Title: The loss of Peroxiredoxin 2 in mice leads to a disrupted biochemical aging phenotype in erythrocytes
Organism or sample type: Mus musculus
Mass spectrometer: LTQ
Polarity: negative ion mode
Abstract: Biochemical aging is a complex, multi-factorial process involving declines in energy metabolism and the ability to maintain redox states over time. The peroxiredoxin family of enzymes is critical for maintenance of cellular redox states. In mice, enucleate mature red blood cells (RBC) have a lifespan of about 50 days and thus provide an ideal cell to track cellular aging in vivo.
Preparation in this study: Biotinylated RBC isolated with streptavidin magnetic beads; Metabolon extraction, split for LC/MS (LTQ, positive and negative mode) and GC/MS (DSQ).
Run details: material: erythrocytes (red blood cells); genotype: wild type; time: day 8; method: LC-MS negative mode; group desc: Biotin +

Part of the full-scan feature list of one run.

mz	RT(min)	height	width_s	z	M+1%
723.5	6.08	1.6e4	10	-	-
648.7	6.09	5.4e4	24	-	-
647.7	6.09	2.3e4	24	-	-
397.0	6.09	1.9e4	2	-	-
863.2	6.09	1.7e4	7	1	32
166.1	6.10	3.7e4	56	-	-
396.6	6.10	2.2e4	3	-	-
884.1	6.10	5.4e4	14	-	-
763.8	6.10	2.2e4	3	-	-
804.8	6.11	1.5e4	8	-	-
764.5	6.12	9.3e4	9	1	50
446.5	6.12	5.7e4	40	-	-
862.1	6.12	3.6e4	8	-	-
722.5	6.12	3.0e4	9	-	-
649.7	6.12	2.5e4	32	-	-
859.1	6.12	3.0e4	12	-	-
143.2	6.12	2.6e4	47	-	-
862.6	6.12	2.1e4	6	1	47
870.5	6.12	2.0e4	3	-	-
782.4	6.14	4.8e4	4	1	41
646.7	6.14	4.6e4	21	-	-
185.1	6.14	3.8e4	49	-	-
861.6	6.15	3.9e4	7	-	-
717.6	6.15	3.4e4	40	-	-
718.6	6.15	2.6e4	22	-	-
870.2	6.15	2.4e4	6	-	-
761.7	6.15	2.2e4	22	-	-
164.1	6.17	4.2e4	49	-	-
526.8	6.17	3.8e4	2	1	22
465.4	6.17	1.7e5	2	1	27
759.6	6.17	4.9e4	39	-	-
102.2	6.17	1.6e4	48	-	-
279.3	6.18	2.2e4	44	-	-
330.6	6.19	1.5e4	8	-	-
832.5	6.20	1.1e5	8	1	74
372.7	6.20	1.7e4	3	-	-
328.8	6.21	2.0e4	8	-	-
883.6	6.21	1.8e4	7	-	-
875.6	6.21	3.3e4	45	-	-
820.1	6.21	2.3e4	6	-	-
167.1	6.21	1.6e4	49	-	-
831.6	6.22	1.0e5	40	-	-
857.6	6.22	7.1e4	4	1	59
884.2	6.22	2.2e4	3	-	-
854.4	6.23	2.4e5	3	1	47
373.1	6.23	1.7e4	5	-	-
165.1	6.25	8.7e4	51	-	-
409.4	6.26	1.4e5	3	1	27
186.1	6.27	5.5e4	46	-	-
159.1	6.30	3.6e4	42	-	-
243.0	6.30	2.0e4	5	-	-
145.0	6.30	1.4e5	9	1	16
151.1	6.32	2.1e4	51	-	-
163.2	6.34	3.5e4	52	-	-
161.1	6.35	1.9e4	43	-	-
103.2	6.35	1.7e4	41	-	-
228.3	6.35	1.6e4	5	-	-
122.2	6.36	2.2e4	35	-	-
228.9	6.37	2.9e4	11	-	-
104.2	6.56	1.5e4	2	-	-
